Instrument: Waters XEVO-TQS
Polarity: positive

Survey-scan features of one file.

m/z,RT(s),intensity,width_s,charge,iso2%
117.525,168,8.8e6,38,-,-
123.542,168,6.9e6,28,-,-
118.421,168,6.8e6,47,-,-
159.001,171,6.9e6,22,-,-
139.991,174,1.3e8,32,-,-
139.863,174,1.3e8,32,-,-
139.927,174,1.3e8,32,-,-
139.671,174,1.3e8,32,-,-
139.799,174,1.3e8,32,-,-
140.055,174,1.3e8,32,-,-
139.735,174,1.3e8,32,-,-
140.119,174,1.3e8,32,-,-
139.607,174,1.2e8,32,-,-
139.543,174,1.1e8,32,-,-
140.183,174,1.1e8,32,-,-
139.479,174,7.9e7,28,-,-
140.247,174,6.3e7,32,-,-
199.964,174,4.4e7,25,-,-
199.836,174,4.3e7,22,-,-
200.028,174,3.9e7,32,-,-
199.900,174,3.9e7,28,-,-
200.092,174,3.7e7,25,-,-
199.708,174,3.5e7,28,-,-
199.772,174,3.4e7,28,-,-
200.156,174,3.2e7,28,-,-
140.311,174,3.0e7,32,-,-
139.415,174,2.9e7,28,-,-
199.644,174,2.9e7,28,-,-
200.220,174,2.8e7,25,-,-
199.580,174,2.7e7,25,-,-
199.516,174,2.5e7,22,-,-
180.442,174,2.3e7,25,-,-
338.919,174,2.0e7,16,-,-
158.041,174,1.9e7,25,-,-
157.849,174,1.9e7,35,-,-
297.700,174,1.9e7,22,-,-
338.727,174,1.9e7,16,-,-
157.721,174,1.9e7,22,-,-
338.663,174,1.8e7,16,-,-
338.855,174,1.7e7,22,-,-
338.535,174,1.7e7,16,-,-
198.812,174,1.7e7,28,-,-
297.572,174,1.7e7,25,-,-
297.956,174,1.7e7,22,-,-
338.791,174,1.7e7,16,-,-
157.657,174,1.7e7,25,-,-
297.764,174,1.7e7,28,-,-
297.892,174,1.6e7,28,-,-
338.599,174,1.6e7,16,-,-
298.020,174,1.6e7,32,-,-
199.004,174,1.6e7,28,-,-
198.620,174,1.6e7,19,-,-
338.983,174,1.5e7,19,-,-
339.047,174,1.5e7,16,-,-
198.876,174,1.5e7,28,-,-
157.593,174,1.5e7,32,-,-
297.828,174,1.5e7,28,-,-
199.452,174,1.5e7,25,-,-
262.881,174,1.4e7,22,-,-
199.068,174,1.4e7,28,-,-
297.636,174,1.4e7,28,-,-
198.940,174,1.4e7,32,-,-
338.471,174,1.4e7,19,-,-
298.084,174,1.4e7,28,-,-
198.748,174,1.4e7,25,-,-
262.625,174,1.4e7,25,-,-
298.148,174,1.4e7,22,-,-
200.284,174,1.4e7,28,-,-
263.009,174,1.3e7,25,-,-
297.508,174,1.3e7,28,-,-
256.737,174,1.3e7,22,-,-
256.929,174,1.3e7,19,-,-
199.132,174,1.2e7,32,-,-
198.684,174,1.2e7,28,-,-
256.801,174,1.2e7,25,-,-
338.407,174,1.2e7,19,-,-
157.529,174,1.1e7,35,-,-
256.865,174,1.1e7,25,-,-
157.465,174,1.1e7,22,-,-
339.111,174,1.1e7,19,-,-
198.556,174,1.1e7,22,-,-
256.545,174,1.0e7,22,-,-
262.497,174,1.0e7,25,-,-
256.993,174,1.0e7,19,-,-
257.057,174,1.0e7,19,-,-
199.196,174,1.0e7,32,-,-
338.343,174,1.0e7,13,-,-
256.481,174,9.8e6,22,-,-
256.609,174,9.7e6,28,-,-
262.433,174,9.7e6,22,-,-
159.065,174,9.6e6,22,-,-
297.444,174,9.6e6,32,-,-
256.673,174,9.5e6,25,-,-
140.695,174,9.0e6,35,-,-
339.175,174,8.8e6,22,-,-
200.988,174,8.8e6,25,-,-
140.823,174,8.4e6,28,-,-
158.937,174,8.4e6,22,-,-
200.732,174,8.4e6,28,-,-
141.015,174,8.3e6,41,-,-
158.617,174,8.3e6,22,-,-
257.121,174,8.2e6,19,-,-
158.745,174,8.2e6,25,-,-
200.924,174,8.1e6,19,-,-
297.380,174,8.1e6,28,-,-
158.681,174,8.1e6,22,-,-
140.951,174,7.8e6,32,-,-
420.718,174,7.8e6,19,-,-
199.260,174,7.7e6,19,-,-
158.809,174,7.7e6,25,-,-
159.129,174,7.6e6,28,-,-
263.201,174,7.5e6,22,-,-
200.668,174,7.4e6,22,-,-
281.891,174,7.3e6,38,-,-
141.719,174,7.3e6,25,-,-
140.567,174,7.3e6,35,-,-
256.417,174,7.2e6,22,-,-
420.590,174,7.2e6,16,-,-
158.297,174,7.2e6,25,-,-
200.860,174,7.1e6,22,-,-
158.873,174,7.1e6,28,-,-
201.116,174,7.1e6,25,-,-
198.492,174,7.0e6,32,-,-
200.796,174,7.0e6,25,-,-
298.212,174,6.8e6,25,-,-
200.348,174,6.6e6,22,-,-
141.591,174,6.6e6,32,-,-
414.509,174,6.4e6,16,-,-
199.388,174,6.4e6,25,-,-
281.699,174,6.4e6,38,-,-
201.180,174,6.3e6,25,-,-
158.553,174,6.3e6,28,-,-
202.140,174,6.1e6,28,-,-
200.604,174,6.1e6,28,-,-
420.654,174,6.1e6,22,-,-
201.052,174,6.0e6,28,-,-
141.655,174,6.0e6,32,-,-
262.945,177,1.5e7,22,-,-
262.817,177,1.5e7,16,-,-
263.073,177,1.4e7,22,-,-
262.753,177,1.4e7,16,-,-
262.689,177,1.2e7,22,-,-
344.616,177,8.2e6,32,-,-
344.872,177,7.2e6,19,-,-
263.137,180,1.3e7,22,-,-
262.561,180,1.2e7,25,-,-
267.873,184,6.9e6,63,-,-
267.745,184,6.6e6,70,-,-
267.681,187,8.3e6,76,-,-
270.050,187,7.0e6,47,-,-
268.065,187,6.5e6,85,-,-
269.602,190,6.4e6,63,-,-
267.617,193,7.3e6,57,-,-
268.001,193,7.1e6,66,-,-
267.489,193,6.8e6,63,-,-
267.937,193,6.6e6,76,-,-
269.922,193,6.5e6,76,-,-
164.825,196,8.4e6,32,-,-
164.697,196,7.7e6,28,-,-
124.182,196,7.6e6,28,-,-
269.858,196,7.4e6,60,-,-
267.809,196,7.1e6,79,-,-
269.794,196,6.8e6,66,-,-
267.553,196,6.5e6,60,-,-
140.311,276,7.3e6,38,-,-
181.018,387,1.5e7,35,-,-
181.082,387,1.4e7,35,-,-
181.146,387,1.3e7,35,-,-
97.940,387,7.8e6,25,-,-
181.275,387,6.6e6,35,-,-
98.068,387,6.2e6,28,-,-
139.927,390,5.2e7,25,-,-
139.991,390,5.0e7,28,-,-
140.055,390,5.0e7,28,-,-
139.799,390,4.8e7,28,-,-
139.863,390,4.8e7,28,-,-
139.671,390,4.6e7,28,-,-
140.119,390,4.5e7,32,-,-
139.735,390,4.2e7,28,-,-
139.607,390,4.1e7,28,-,-
139.543,390,3.3e7,32,-,-
140.183,390,3.3e7,32,-,-
139.479,390,2.3e7,35,-,-
140.247,390,2.2e7,28,-,-
180.890,390,1.3e7,32,-,-
180.762,390,1.3e7,35,-,-
139.415,390,1.3e7,28,-,-
180.954,390,1.2e7,38,-,-
180.634,390,1.1e7,35,-,-
180.570,390,1.0e7,32,-,-
140.311,390,9.9e6,35,-,-
157.977,390,8.4e6,35,-,-
157.721,390,7.9e6,32,-,-
157.593,390,7.6e6,28,-,-
157.785,390,7.5e6,32,-,-
158.041,390,7.3e6,32,-,-
297.956,390,6.7e6,25,-,-
158.169,390,6.5e6,32,-,-
98.132,390,6.1e6,32,-,-
298.020,390,6.1e6,22,-,-
